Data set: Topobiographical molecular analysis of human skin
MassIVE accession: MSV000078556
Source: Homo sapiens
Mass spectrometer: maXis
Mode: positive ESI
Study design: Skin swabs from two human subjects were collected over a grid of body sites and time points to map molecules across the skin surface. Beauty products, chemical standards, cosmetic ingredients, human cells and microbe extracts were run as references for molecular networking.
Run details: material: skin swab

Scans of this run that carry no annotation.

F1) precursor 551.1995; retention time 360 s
m/z = 105.0335,106.0382,145.0185,149.0598,150.0648,151.0681,168.1055,175.1531,193.0863,194.0910,195.0984,211.1412,215.0301,222.1402,230.1525,262.9404,288.1945,308.9966,313.1975,341.0968,385.1328,413.9181,446.2202,462.0953,509.9656,527.9938,544.8992,548.3607
Abund = 249,86,83,999,280,73,73,83,954,145,93,104,76,83,76,83,83,76,86,242,86,80,76,80,86,80,142,97

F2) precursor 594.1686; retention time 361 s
m/z = 116.0864,149.0249,165.0545,175.0400,177.8604,182.0905,193.0526,194.0556,195.1123,231.1156,254.2447,258.7629,265.1890,275.1259,341.0680,359.0803,385.0930,386.1008,386.8857,387.0969,419.7021,429.1037,449.2534,517.5452,577.1357,578.1401,591.3969,594.1600
Abund = 125,296,92,92,112,117,487,158,117,104,96,100,108,108,112,100,275,125,104,96,96,117,117,96,999,516,112,108

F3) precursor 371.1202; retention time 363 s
m/z = 104.8989,105.0342,106.0873,115.0753,120.1021,142.0980,153.9899,163.0749,164.0838,164.9982,178.9996,182.9768,185.0101,189.0313,194.9932,200.9903,210.9888,221.9711,283.2603,293.0307,309.0975,310.0947,324.3355,351.2790,368.1457,368.3655,369.1135,369.1418
Abund = 59,999,62,64,172,56,92,755,56,59,64,67,59,77,56,54,85,56,331,92,64,64,64,77,170,123,103,82

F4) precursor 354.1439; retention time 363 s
m/z = 105.0347,106.0362,107.0725,118.0545,135.9380,145.0615,163.0754,181.0376,199.0476,209.0892,227.1281,239.0713,269.0457,281.1069,293.1192,294.1091,303.0699,310.3153,311.3072,313.1669,331.1933,336.1129,337.2511,339.2402
Abund = 696,326,326,224,247,213,999,224,213,247,348,247,247,213,236,180,258,662,236,247,146,281,213,292

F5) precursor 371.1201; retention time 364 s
m/z = 97.1020,105.0339,106.0375,107.0396,122.1045,163.0046,163.0755,164.0808,209.0261,231.2183,253.0181,264.9785,268.1433,283.2600,284.2602,291.2750,295.0387,297.0434,309.0970,310.0948,310.1333,311.0549,313.0489,353.3092,368.1364,369.1162,369.2323,369.3509
Abund = 44,999,87,82,61,65,963,241,51,49,59,44,49,158,74,55,51,51,53,108,49,68,49,46,82,46,49,51

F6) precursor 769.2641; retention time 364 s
m/z = 105.0333,145.1023,163.0702,179.0004,181.0055,197.0154,214.0399,232.1292,238.9331,253.0351,253.9847,265.2537,288.1742,305.0723,346.1854,365.1356,377.7195,399.1089,423.1057,426.1373,426.1948,427.1059,428.1086,429.1151,445.1176,515.6155,597.8300,601.1985
Abund = 168,75,68,157,68,96,68,72,75,82,75,72,99,103,72,154,103,68,72,140,72,999,332,82,325,82,82,89

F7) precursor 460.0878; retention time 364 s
m/z = 105.0335,106.0392,107.0869,118.0827,132.0580,135.0794,136.0845,145.0701,163.0756,173.0953,179.0848,191.1075,192.1106,219.0838,247.1182,253.1457,270.0185,294.9978,309.2048,315.9963,323.1621,324.1666,328.0610,336.0457,338.0419,414.0764,415.0837,458.3619
Abund = 105,88,126,75,75,309,82,88,401,170,88,999,275,92,78,156,109,82,163,217,204,82,119,126,166,82,82,78

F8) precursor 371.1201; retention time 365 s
m/z = 102.0917,105.0342,153.9875,161.1394,163.0757,163.1545,164.0797,165.0213,168.9907,173.0923,173.1277,191.0133,193.9864,199.0307,217.1987,255.0111,280.1412,295.0564,295.2267,308.2979,309.0952,310.0984,326.3474,353.2722,368.1466,369.1034,369.2531,369.3542
Abund = 98,723,106,106,999,94,238,89,94,85,85,81,81,94,102,111,123,89,98,94,183,81,81,81,81,81,106,140

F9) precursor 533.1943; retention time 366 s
m/z = 105.0335,163.0757,362.1286,363.1283,381.0999,399.1108,503.1361,504.1396
Abund = 153,153,999,100,47,114,194,88

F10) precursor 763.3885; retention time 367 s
m/z = 105.0333,146.9825,221.0554,321.1420,365.1345,366.1396,421.2333,422.2356,437.0871
Abund = 51,55,66,78,218,71,999,172,73

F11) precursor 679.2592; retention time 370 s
m/z = 105.0659,109.0773,114.0985,124.0796,193.1233,207.0445,219.1279,221.1308,239.1083,251.1222,269.0849,274.1834,337.1034,337.2110,338.1036,360.1544,365.1359,366.1402,367.1341,368.7930,371.2233,383.7401,409.2874,415.2416,492.2661,512.3296,536.2596,600.4138
Abund = 64,84,67,71,78,84,67,84,67,71,71,71,560,74,88,67,999,223,67,71,71,78,78,71,67,71,71,74

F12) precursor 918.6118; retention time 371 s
m/z = 227.2005,228.2015,245.9349,246.9230,247.9337,250.9151,268.9235,299.9226,319.9310,321.9308,411.9354,431.9431,433.9437,453.9497,454.9331,472.9442,543.9690,545.9582,565.9635,566.9446,649.9828,657.9697,675.9792,677.9736,678.9725,789.9905,790.9932,808.0032
Abund = 783,398,125,116,150,276,128,160,235,479,160,116,247,266,153,113,141,326,698,200,116,166,163,902,185,999,182,169

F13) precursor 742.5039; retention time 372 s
m/z = 91.0782,93.0755,107.0828,114.0900,135.0864,171.1166,203.1240,210.0476,214.0835,227.2012,228.1299,228.2037,241.0551,279.2333,305.1710,335.1332,335.1587,345.2057,370.2108,374.1729,437.2380,539.7550,540.4573,619.3010,725.4674,726.4670,727.4789,742.4938
Abund = 83,83,98,90,83,98,142,83,98,999,90,362,87,87,114,102,94,94,87,94,90,98,87,90,700,98,126,976

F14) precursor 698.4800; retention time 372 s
m/z = 105.0341,111.0441,132.0831,133.0812,181.0938,221.1396,227.1995,228.2050,271.2253,288.9272,319.2250,337.0993,355.2924,385.2331,389.2938,399.1748,400.1813,402.1752,412.7497,436.7209,488.0757,633.8423,666.0505,675.4422,681.4386,682.4547,683.4448,695.4010
Abund = 99,99,103,83,95,99,999,405,91,87,116,111,87,132,87,227,136,91,111,107,87,91,124,107,467,140,107,91

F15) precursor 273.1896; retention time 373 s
m/z = 95.0888,109.1043,115.0518,129.0715,137.1298,142.0793,143.0825,147.1137,154.8695,155.0823,172.1219,182.1099,183.1166,195.0831,197.1339,198.1397,207.2129,209.1036,212.1543,217.1971,225.1276,226.1288,227.1820,239.1821,240.1557,255.1738,256.1775,271.3366
Abund = 144,162,150,219,133,139,214,133,133,410,144,416,231,133,780,150,387,144,190,214,739,266,162,133,277,999,254,167

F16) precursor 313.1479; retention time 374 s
m/z = 91.0537,92.0579,105.0360,127.1109,135.0446,135.0818,144.0003,147.1148,149.0243,149.0604,150.0311,150.0623,153.1252,162.1048,167.0295,167.1452,195.1205,205.0848,207.1757,209.0921,233.2239,270.2504,277.2126,281.2469,295.2261,309.1327,310.1542,311.3458
Abund = 294,150,127,70,67,80,74,87,999,297,63,114,67,77,70,70,63,90,63,63,74,120,74,70,74,74,77,127

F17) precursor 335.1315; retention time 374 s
m/z = 121.0325,129.0707,147.1136,149.0594,150.0598,151.0974,189.0012,194.0278,197.8851,210.1370,253.0761,295.1669,309.1335,316.2022,317.2814,332.3276,333.1545,333.3351
Abund = 466,533,422,622,866,488,422,599,422,466,444,355,422,488,533,444,333,999

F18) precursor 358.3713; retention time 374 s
m/z = 97.9718,105.0341,106.0382,109.1085,119.0134,119.0872,122.0341,163.0753,164.0813,167.1247,172.9890,175.0293,188.1549,217.1546,283.1472,301.1372,329.2521,334.1512,355.3683,356.3721,358.3673
Abund = 48,360,100,46,40,46,42,999,200,44,46,46,60,44,48,66,46,40,42,90,332

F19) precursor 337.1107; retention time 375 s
m/z = 97.0648,125.9860,127.1177,142.9810,147.0799,149.1317,151.0981,155.0427,161.0939,171.1322,177.0949,183.0010,191.0293,221.1190,235.1193,239.1298,275.1490,278.1747,279.3497,291.1275,295.1628,309.1401,311.1341,314.1763,317.1477,335.1270,335.1888,335.2177
Abund = 263,263,316,302,329,289,447,263,276,289,316,263,276,394,500,289,342,276,342,513,723,355,342,316,289,999,854,749

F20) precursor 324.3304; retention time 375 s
m/z = 104.9763,127.0751,130.0756,155.1046,163.0758,173.1329,177.1293,199.0419,214.0137,257.1423,264.2433,266.2454,267.2730,285.2823,291.2231,301.0694,302.1875,304.1798,305.1985,322.2488
Abund = 520,416,437,541,416,437,562,437,458,291,416,396,437,771,396,458,354,687,375,999

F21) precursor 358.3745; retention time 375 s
m/z = 97.9659,105.0341,133.9772,148.9909,150.9679,163.0755,164.0819,165.0851,179.0555,226.1584,229.1702,231.1699,254.1115,284.0580,290.8839,296.2900,301.1454,302.1445,324.3368,325.3256,336.0438,356.3757
Abund = 48,162,48,48,54,999,50,50,43,52,43,52,50,50,41,50,84,65,52,45,48,136

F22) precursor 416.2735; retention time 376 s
m/z = 151.0974,319.2836,320.2870,321.2900,373.2470
Abund = 131,999,193,64,41

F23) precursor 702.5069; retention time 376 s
m/z = 133.0910,163.0759,221.1368,227.2016,234.1784,256.2362,259.1885,272.2217,290.2062,325.2244,341.2681,353.1524,357.2365,360.2792,365.1366,405.3194,421.2278,422.2230,423.2081,425.1244,481.3093,490.7943,492.3635,621.4307,661.3695,685.4672,686.4746,702.5004
Abund = 94,78,145,905,78,78,82,78,86,78,141,78,86,94,114,94,180,90,82,90,94,82,106,82,90,204,141,999

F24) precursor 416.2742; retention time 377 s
m/z = 109.1003,112.1090,123.1194,151.0967,152.0987,167.9998,169.1925,172.1064,202.1309,213.2177,222.0573,256.2395,257.2477,258.1813,271.2306,301.1420,308.3016,319.2839,320.2869,336.3247,350.3001,369.1599,377.0670,385.1242,387.2535,413.2518,414.3066,416.2752
Abund = 64,70,67,191,127,70,90,64,64,64,64,64,87,70,74,67,64,999,124,67,64,134,90,64,97,77,77,60

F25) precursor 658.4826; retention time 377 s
m/z = 113.0286,135.0456,157.1236,158.1277,161.0966,184.1460,192.1053,195.0957,223.1459,225.0656,227.2013,240.2411,256.2331,265.1373,281.1338,329.2020,349.1786,350.1910,359.2785,365.1346,383.2040,453.3392,639.4613,641.4472,642.4397,644.4179,655.4266,656.4887
Abund = 99,118,198,114,88,88,84,88,92,95,999,84,118,88,92,88,282,111,122,84,408,92,95,168,130,92,92,210

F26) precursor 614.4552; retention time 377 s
m/z = 120.9583,131.0753,133.0869,221.1398,227.2005,228.2050,255.2285,268.1695,284.1788,301.1481,318.2173,336.3065,337.1017,339.1566,340.1456,405.3275,421.3207,447.3130,466.2846,498.8122,552.7614,560.3785,596.4457,597.4214,598.4291,599.4403,608.7246,614.4489
Abund = 59,45,81,47,999,189,50,45,61,50,61,45,322,90,52,45,45,45,54,45,45,45,50,218,146,74,52,531

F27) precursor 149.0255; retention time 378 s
m/z = 105.0319,105.9543,121.0291,122.0312,132.0033,149.0244
Abund = 111,38,169,36,36,999

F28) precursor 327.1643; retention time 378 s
m/z = 95.0617,95.0888,105.0697,118.0796,125.1106,135.0438,146.0763,147.0728,161.0969,162.0991,201.1597,265.1895,267.2683,285.2767,286.2874,324.3221,325.3289
Abund = 77,70,73,77,70,191,136,70,999,216,66,49,77,160,122,56,129

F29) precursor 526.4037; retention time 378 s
m/z = 128.1509,155.0997,159.1167,177.1178,178.1098,203.0845,227.2005,228.2048,229.2052,239.1299,255.2315,341.3640,359.2774,376.1487,456.3480,463.2585,509.3662,510.3622,512.3997,524.3676
Abund = 44,47,46,49,51,44,999,273,49,44,46,42,49,46,46,42,230,51,42,42

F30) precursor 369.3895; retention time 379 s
m/z = 324.3258,325.3305,326.3273,345.2038,369.3840
Abund = 129,28,7,7,999
